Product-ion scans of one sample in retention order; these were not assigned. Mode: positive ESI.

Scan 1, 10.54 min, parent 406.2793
81.0700 3
87.0441 3
95.0854 4
109.1011 4
129.0182 96
130.0216 6
135.0030 4
137.0962 19
157.0131 7
185.0809 100
186.0842 12
251.0063 26
252.0101 5
259.1538 30
260.1570 7
365.1723 6
389.1115 11
390.1138 5

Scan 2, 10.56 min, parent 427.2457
95.0855 3
105.0699 2
107.0854 3
109.1012 2
119.0856 3
121.1013 3
133.1012 2
145.1013 2
159.1169 3
161.1323 2
307.2025 51
308.2059 14
311.2938 5
367.2246 100
368.2278 33
427.2460 16

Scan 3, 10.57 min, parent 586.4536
85.1013 17
87.0440 8
89.0598 100
99.1169 3
101.0599 5
117.0909 7
133.0859 57
155.1793 4
177.1122 20
221.1385 4
243.2314 4
287.2572 3
315.1911 7
447.3468 4
569.4296 2

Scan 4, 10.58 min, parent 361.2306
90.9767 31
91.0543 4
111.0075 3
129.0182 100
130.0218 5
139.0030 4
157.0133 9
158.9641 14
184.8883 6
185.0808 52
186.0844 6
226.9518 4
259.1548 3
305.1271 2
320.2576 3
321.1826 7
361.2359 9

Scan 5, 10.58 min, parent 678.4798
85.1013 25
87.0442 24
89.0598 100
121.0649 14
131.0703 12
133.0860 72
135.0801 5
147.0806 13
163.1118 7
165.0907 8
177.1124 18
247.2059 23
248.2091 5
291.2314 33
292.2358 7
335.2570 5
447.3481 5
661.4540 9

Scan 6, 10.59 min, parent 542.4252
85.1013 17
87.0441 7
89.0598 100
90.0630 4
97.1012 4
99.1167 5
117.0909 5
133.0859 63
134.0893 4
155.1798 4
177.1121 19
243.2316 6
287.2584 4
371.2266 10
415.2459 4
447.3462 4
525.3994 8
526.4025 4

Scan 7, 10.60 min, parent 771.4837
81.0705 1
83.0729 1
89.0600 2
90.9768 17
97.8700 1
98.9125 1
158.9641 18
184.0738 2
226.9518 41
227.9559 2
294.9377 2
357.1477 2
362.9282 6
371.1632 2
389.7356 1
430.9165 5
479.7427 2
771.4866 100

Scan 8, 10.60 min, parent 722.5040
85.1013 21
87.0441 24
89.0598 100
121.0647 13
131.0701 10
133.0859 66
134.0891 5
147.0805 8
149.0960 5
165.0911 7
175.0970 6
177.1122 18
247.2054 21
291.2313 29
292.2348 7
335.2575 5
447.3465 5
722.5049 5

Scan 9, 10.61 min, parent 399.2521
83.0857 8
95.0845 2
98.9843 6
101.0961 13
143.0104 5
199.0729 31
200.0762 3
299.1608 12
300.1644 2
311.2937 100
339.1943 3
357.1465 6
358.1504 49
359.1454 19

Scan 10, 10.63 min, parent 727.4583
89.0598 5
90.9763 3
101.0596 5
114.0469 2
184.0733 4
184.8893 12
252.8765 13
296.3115 3
319.1652 4
320.8637 9
357.1471 17
376.6659 2
388.8509 5
513.5613 3
554.7815 2
611.9455 3
627.3287 3
727.4615 100

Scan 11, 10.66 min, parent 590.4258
85.1013 20
87.0441 15
89.0597 100
121.0647 25
133.0858 73
134.0892 6
147.0804 10
149.0961 6
165.0911 17
177.1122 23
209.1174 7
247.2054 23
291.2313 35
292.2346 9
335.2583 7
447.2590 9
573.3995 12
574.4034 6

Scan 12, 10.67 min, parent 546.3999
85.1013 23
87.0442 10
89.0598 100
121.0647 34
133.0859 71
147.0804 11
149.0962 6
165.0910 24
177.1122 19
209.1172 11
247.2055 26
248.2089 5
291.2313 33
292.2347 9
335.2578 7
403.2325 16
529.3735 17
530.3766 7

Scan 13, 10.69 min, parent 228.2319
83.0857 1
85.1013 1
88.0758 14
89.0790 1
90.9766 1
95.0856 1
97.1013 1
100.0757 1
102.0913 8
103.0946 1
116.1070 2
130.1226 1
144.1381 1
158.1540 1
228.2322 100

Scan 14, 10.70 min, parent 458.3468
85.1013 29
89.0598 100
93.0699 10
121.0648 89
122.0680 8
133.0859 72
147.0805 12
165.0910 56
177.1123 10
209.1172 24
247.2056 19
291.2312 22
315.1799 98
316.1834 23
371.1833 11
378.2979 11
441.3211 26
442.3245 11

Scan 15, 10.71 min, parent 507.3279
87.0443 1
90.9767 1
127.0365 1
171.0627 1
243.1212 1
307.1105 1
357.1474 1
371.1628 16
372.1666 5
381.1874 1
421.2185 1
435.2286 1
439.1506 2
507.3292 100

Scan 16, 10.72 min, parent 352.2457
80.9481 8
81.0187 100
90.9766 9
94.0264 24
108.0420 7
121.0649 3
122.0576 5
136.0733 8
150.0891 21
158.9644 3
165.1125 21
166.1161 3
180.0996 11
192.0993 4
194.1152 77
195.1186 10
210.1101 18
230.1402 4

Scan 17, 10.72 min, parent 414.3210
85.1013 17
89.0598 46
93.0699 6
119.0856 17
121.0648 61
122.0684 6
133.0860 24
147.0805 6
165.0911 41
177.1123 6
209.1174 11
271.1538 100
272.1573 18
291.2299 5
332.2557 16
333.2593 5
357.1468 16
397.2955 9

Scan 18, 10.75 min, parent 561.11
89.0599 2
90.9765 2
357.1472 100
358.1508 24
425.1346 21
426.1378 6
561.1144 2

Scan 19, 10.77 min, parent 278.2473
81.0701 100
93.0698 30
95.0856 98
107.0855 34
109.1012 51
121.1011 33
123.1169 26
135.1168 33
137.1330 20
149.0234 42
149.1327 26
163.1482 24
173.1327 19
177.1634 20
243.2105 46
261.2211 63
262.2247 20
278.2471 37

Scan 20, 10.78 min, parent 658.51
85.1013 27
87.0441 13
89.0598 100
99.1168 5
109.1008 3
111.1169 5
117.0908 11
133.0860 75
134.0893 6
175.0966 3
177.1122 27
221.1384 3
283.1743 3
357.1474 5
447.3448 9
459.2828 3
641.4800 9
658.5042 3

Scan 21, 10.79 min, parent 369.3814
85.1014 4
86.0966 3
89.0599 7
93.0699 3
95.0856 4
109.1012 4
121.0648 12
133.0857 4
165.0912 9
227.1279 18
324.3260 100
325.3292 31
329.2074 2
353.3078 2
369.3846 67

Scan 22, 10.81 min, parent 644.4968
83.0858 3
85.1014 14
87.0442 9
89.0598 100
90.0631 4
90.9768 3
97.1015 5
99.1168 3
111.1168 3
117.0913 9
133.0861 54
134.0894 3
177.1124 19
242.2827 3
257.2473 5
301.2733 3
447.3455 4
627.4681 3

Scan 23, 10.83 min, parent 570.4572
85.1013 23
87.0442 6
89.0598 100
90.0632 5
99.1168 4
111.1167 5
117.0910 7
133.0860 75
134.0893 5
162.9977 3
177.1122 24
221.1384 5
283.1745 4
371.2274 11
447.3505 5
553.4306 9
554.4359 6
570.4546 3

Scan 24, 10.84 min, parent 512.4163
85.1014 17
87.0442 4
89.0598 100
90.0631 5
97.1013 4
107.0703 3
111.1170 3
117.0911 5
133.0860 54
134.0893 4
177.1122 15
221.1388 3
257.2475 6
301.2729 3
327.2013 8
447.3474 4
495.3891 10
496.3931 4

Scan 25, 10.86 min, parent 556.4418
80.9481 11
85.1014 16
87.0443 44
89.0599 100
90.0632 5
90.9767 12
117.0909 13
131.0704 6
133.0861 53
158.9643 9
177.1123 21
216.9230 17
226.9520 14
257.2476 7
301.2728 5
371.2284 7
447.3465 7
539.4155 11

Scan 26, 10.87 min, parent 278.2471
81.0701 95
93.0700 32
95.0856 100
107.0857 34
109.1013 53
121.1012 37
123.1169 32
131.0856 19
135.1168 31
137.1326 19
145.1013 17
149.1326 24
163.1483 28
173.1326 22
177.1638 17
243.2108 43
261.2211 69
278.2476 35

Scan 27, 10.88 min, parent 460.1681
81.0700 2
90.9768 3
95.0856 4
107.0855 4
119.0855 14
135.0802 4
180.1001 7
310.2737 7
318.2404 37
319.2437 11
332.2559 100
333.2592 28

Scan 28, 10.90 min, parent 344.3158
88.0758 46
89.0791 3
106.0863 100
107.0899 4
283.2631 15
284.2663 4
326.3044 2
344.3159 14

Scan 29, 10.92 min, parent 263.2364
79.0545 11
81.0701 72
83.0858 11
93.0700 14
95.0856 76
107.0856 12
109.1013 51
119.0855 11
121.1012 18
123.1169 26
133.1012 15
135.1169 12
137.1324 13
147.1169 12
161.1325 12
175.1482 11
245.2265 36
263.2368 100

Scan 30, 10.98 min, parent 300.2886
81.0701 35
93.0699 37
95.0855 56
105.0699 39
107.0855 57
109.1012 45
125.0597 40
133.1011 44
135.1167 100
159.1169 36
163.1119 41
165.0911 39
173.1326 35
185.1326 33
219.1380 53
283.2052 38
283.2622 87
300.2891 65

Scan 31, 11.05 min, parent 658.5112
85.1014 17
87.0443 10
89.0598 100
90.0631 6
91.9262 2
95.0855 2
109.1014 3
117.0911 14
133.0861 54
134.0897 3
177.1122 18
183.2100 2
221.1372 2
243.1580 2
271.2626 3
315.2900 3
447.3466 3
641.4815 2

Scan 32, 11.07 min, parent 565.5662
158.9642 2
226.9515 4
281.2947 29
282.2780 100
283.2821 22
299.3051 23
300.3083 5
309.3257 30
310.3088 93
311.3131 24
327.3367 21
328.3399 6
565.5662 11

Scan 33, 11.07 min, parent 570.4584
85.1013 16
87.0442 7
89.0598 100
90.0630 4
97.1013 4
117.0908 8
131.0339 3
133.0859 57
134.0893 3
177.1122 20
221.1387 3
271.2629 6
283.1757 3
315.2896 3
371.2283 8
447.3454 5
553.4360 7
554.4321 4

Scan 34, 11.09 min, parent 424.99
83.0856 2
89.0598 3
95.0854 3
97.1013 2
109.1013 3
121.1017 2
123.1169 3
133.0855 3
137.1319 2
149.0237 2
247.1479 2
250.1358 2
357.1475 66
358.1513 16
385.1788 6
385.2694 3
409.4061 2
424.9935 100

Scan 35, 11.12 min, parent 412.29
81.0699 4
109.1013 2
115.0751 4
371.1632 60
372.1663 19
376.3188 100
377.3223 32
412.2937 9

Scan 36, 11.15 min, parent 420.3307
80.9480 26
89.0598 4
90.9768 26
146.9818 30
158.9644 15
171.1381 100
172.1417 12
203.0437 5
208.1305 5
216.9229 20
221.0554 7
226.9513 10
321.1436 28

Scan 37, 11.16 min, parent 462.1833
83.0857 3
90.9767 5
95.0855 2
97.1012 3
158.9642 3
280.2631 12
281.2663 3
312.2891 21
313.2922 6
320.2558 76
321.2591 20
334.2714 100
335.2746 29

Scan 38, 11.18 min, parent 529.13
87.0440 4
90.9768 18
110.8648 3
114.1537 3
158.9640 14
166.0785 4
219.1746 4
226.9519 14
238.7705 3
250.1776 99
250.2023 6
251.1808 7
265.1932 3
334.2682 3
502.6034 3
529.1348 100

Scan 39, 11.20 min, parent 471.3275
90.9767 1
226.9519 1
243.0718 1
431.1835 11
471.3291 100

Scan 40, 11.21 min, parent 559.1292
82.9448 12
90.9767 23
135.0030 9
158.9643 7
210.2662 5
218.9202 23
226.9513 12
276.8393 5
358.2803 7
559.1321 100

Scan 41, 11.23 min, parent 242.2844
79.9087 1
85.1015 12
90.9768 16
106.9506 2
107.9669 39
158.9641 2
202.2384 1
226.0813 1
242.2844 100

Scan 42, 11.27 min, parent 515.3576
89.0598 1
90.9768 30
107.9669 18
158.9643 25
175.9542 4
226.9518 27
234.1467 1
243.9419 14
250.2995 1
342.8333 1
384.7473 1
515.3552 100

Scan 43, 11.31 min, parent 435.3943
95.0858 2
109.1013 8
137.0961 3
154.1227 100
155.1262 10
162.9979 2
171.1493 65
172.1528 7
418.3663 2

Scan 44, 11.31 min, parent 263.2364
81.0701 40
83.0856 6
93.0701 6
95.0856 50
99.0805 5
105.0698 5
107.0856 6
109.1012 39
121.1011 12
123.1167 19
133.1010 17
135.1171 6
137.1329 11
161.1322 13
175.1479 5
245.2266 30
246.2300 5
263.2365 100

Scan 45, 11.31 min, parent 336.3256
81.0701 81
83.0857 61
93.0700 21
95.0856 100
97.1012 50
107.0855 20
109.1012 67
111.1169 18
119.0856 19
121.1012 35
123.1168 38
133.1012 23
135.1167 27
161.1326 21
301.2884 38
319.2992 61
320.3027 21
336.3262 28

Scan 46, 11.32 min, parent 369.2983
80.9481 3
81.0700 2
90.9769 4
95.0856 2
107.9668 5
109.1012 1
111.1166 1
135.1166 4
153.1273 5
158.9644 1
170.1541 8
216.9237 1
324.3259 36
325.3299 9
335.2943 1
369.2982 100

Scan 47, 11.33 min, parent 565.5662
90.9767 20
158.9642 23
226.9517 44
281.2948 33
282.2780 100
283.2823 22
299.3053 21
300.3082 5
309.3259 32
310.3088 99
311.3131 22
327.3369 23
328.3403 6
362.9243 3
371.1635 6
372.1640 2
565.5649 10

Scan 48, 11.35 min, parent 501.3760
162.9985 3
291.0776 18
347.1414 24
348.1473 1
403.2035 61
404.2086 5
459.2667 31
460.2708 1
501.3775 100

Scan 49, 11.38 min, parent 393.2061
89.0421 5
116.0529 82
117.0565 5
128.1431 3
156.1383 2
172.1156 100
173.1190 13
204.0877 24
205.0909 4

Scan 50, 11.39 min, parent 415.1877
116.0529 100
117.0570 5
119.0856 17
135.0804 3
172.1156 93
173.1190 11
210.0919 3
214.1800 14
215.1837 15
243.0720 3
270.2420 5
271.2462 10
300.1420 3
374.1642 6
415.1881 66

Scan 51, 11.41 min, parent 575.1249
90.9767 3
371.1630 100
372.1667 29
439.1503 24
440.1531 7
455.3357 2

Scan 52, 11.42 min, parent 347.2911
85.1009 3
89.0597 5
119.0858 3
300.1760 4
347.2923 100

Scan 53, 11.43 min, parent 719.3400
87.0443 3
90.9768 5
107.9669 2
158.9644 5
226.9516 9
371.1628 100
372.1664 18
719.3354 21

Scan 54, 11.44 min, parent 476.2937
81.0186 52
90.9768 60
94.0263 13
136.0744 7
164.1044 6
185.1164 10
206.1506 9
220.1669 7
221.1756 12
235.0759 45
250.1777 50
251.1802 12
266.1735 8
283.2622 59
291.1369 11
375.4579 8
409.2930 100
437.4919 6

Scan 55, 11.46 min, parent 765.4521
90.9767 32
133.1003 6
158.9642 11
226.9521 31
362.0831 6
371.1654 12
489.2465 9
753.7862 7
765.4529 100

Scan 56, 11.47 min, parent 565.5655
90.9767 35
158.9642 34
211.0944 8
226.9518 67
281.2947 27
282.2780 99
283.2823 21
299.3053 20
300.3078 5
309.3259 27
310.3092 100
311.3130 25
327.3367 17
328.3405 4
371.1620 11
372.1662 4
402.2985 5
565.5630 11

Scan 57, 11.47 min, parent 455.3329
82.9450 5
90.9766 6
107.9669 5
116.0528 6
172.1167 5
184.8891 22
252.8755 13
320.8641 2
371.1629 88
372.1653 3
373.1638 12
374.1665 3
415.1884 7
455.3344 100

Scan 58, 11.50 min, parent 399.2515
83.0857 27
89.0598 4
98.9842 19
101.0961 32
102.0989 3
118.9261 2
125.0002 4
143.0104 18
156.1386 3
162.9974 3
199.0730 100
200.0764 11
299.1613 32
311.2938 51
359.2921 11

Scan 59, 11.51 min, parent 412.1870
90.9766 4
107.9668 7
116.0529 19
117.0565 6
118.0487 8
172.1155 19
173.1193 10
174.1113 8
175.1155 4
206.0831 3
371.1630 100
372.1664 26

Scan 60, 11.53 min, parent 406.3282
135.0028 5
184.8896 3
360.3241 95
361.3274 30
406.3295 100

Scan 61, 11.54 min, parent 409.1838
89.0421 4
116.0529 75
117.0569 5
128.1433 3
156.1382 3
172.1156 100
173.1190 13
204.0878 23

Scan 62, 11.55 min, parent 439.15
87.0442 10
90.9768 2
371.1631 100
372.1663 29
399.1988 4

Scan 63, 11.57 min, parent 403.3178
90.9767 40
95.0857 2
107.9670 3
140.1072 10
158.9643 31
226.9512 16
262.1531 2
403.3185 100

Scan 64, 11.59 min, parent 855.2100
90.9768 14
91.0576 16
158.9641 20
167.0552 4
226.9516 30
243.9420 4
287.0079 4
299.0599 9
301.0590 4
356.0696 4
357.0696 10
358.0678 4
359.0266 7
359.0695 4
362.9264 5
371.1637 20
719.3351 9
855.2075 100

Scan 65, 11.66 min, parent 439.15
82.9451 5
87.0442 31
90.9767 7
107.9669 5
218.9200 5
226.9520 2
357.1468 5
371.1631 100
372.1661 31
399.1954 18

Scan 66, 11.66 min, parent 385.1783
80.9482 5
83.9212 4
90.9770 4
95.0857 4
107.9669 32
123.0417 5
147.0141 4
181.9496 21
194.7892 4
249.1073 4
324.3254 27
325.3286 4
368.3914 9
385.1796 100

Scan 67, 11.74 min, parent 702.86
87.0442 6
90.9767 34
158.9643 52
226.9518 100
227.9555 5
294.9371 6
362.9272 21
430.9129 5
636.4222 3
670.4561 2

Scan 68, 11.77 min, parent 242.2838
85.1014 15
90.9767 11
106.9506 5
107.9668 36
175.0344 2
175.9549 1
177.8622 1
242.2843 100

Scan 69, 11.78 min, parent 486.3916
90.9764 13
129.9874 18
144.0222 2
197.9753 3
245.1734 3
264.7218 3
265.9623 5
385.1748 4
437.2304 3
443.7959 4
486.3892 100

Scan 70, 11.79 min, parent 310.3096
81.0701 36
83.0857 60
90.9768 41
95.0856 38
97.1013 63
100.0758 26
107.9669 46
109.1013 26
111.0805 20
111.1170 29
114.0914 23
121.1011 28
135.1168 34
158.9644 20
270.2790 61
275.2729 45
293.2834 37
310.3070 100

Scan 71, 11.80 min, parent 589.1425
90.9767 3
226.9508 2
385.1787 100
386.1818 29
453.1656 21
454.1705 6

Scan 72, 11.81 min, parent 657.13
85.1013 4
87.0443 2
89.0598 21
90.0630 3
90.9767 10
133.0860 10
158.9646 7
177.1122 3
216.9234 3
226.9518 6
385.1786 100
386.1815 26
453.1655 30
454.1685 8
521.1571 4

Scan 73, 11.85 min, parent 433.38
90.9768 20
119.0858 3
137.9518 2
158.9642 12
160.9688 3
161.0187 3
162.9982 30
184.8891 4
226.9521 4
228.9565 8
230.9860 9
405.9426 2
433.3762 100

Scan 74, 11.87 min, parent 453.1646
80.9482 3
90.9768 4
189.0159 2
301.1408 6
371.1635 6
385.1787 100
386.1821 31
413.2103 7
413.2655 45

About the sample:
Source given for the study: environmental samples
Acquired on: Q Exactive
Preparation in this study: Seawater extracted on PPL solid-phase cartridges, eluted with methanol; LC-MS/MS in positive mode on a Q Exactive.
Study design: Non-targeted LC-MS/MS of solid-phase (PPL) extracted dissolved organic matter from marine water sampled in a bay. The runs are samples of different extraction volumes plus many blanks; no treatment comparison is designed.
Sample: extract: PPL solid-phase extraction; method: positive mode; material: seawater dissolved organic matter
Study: Marine DOM Hawaii K-Bay Survey
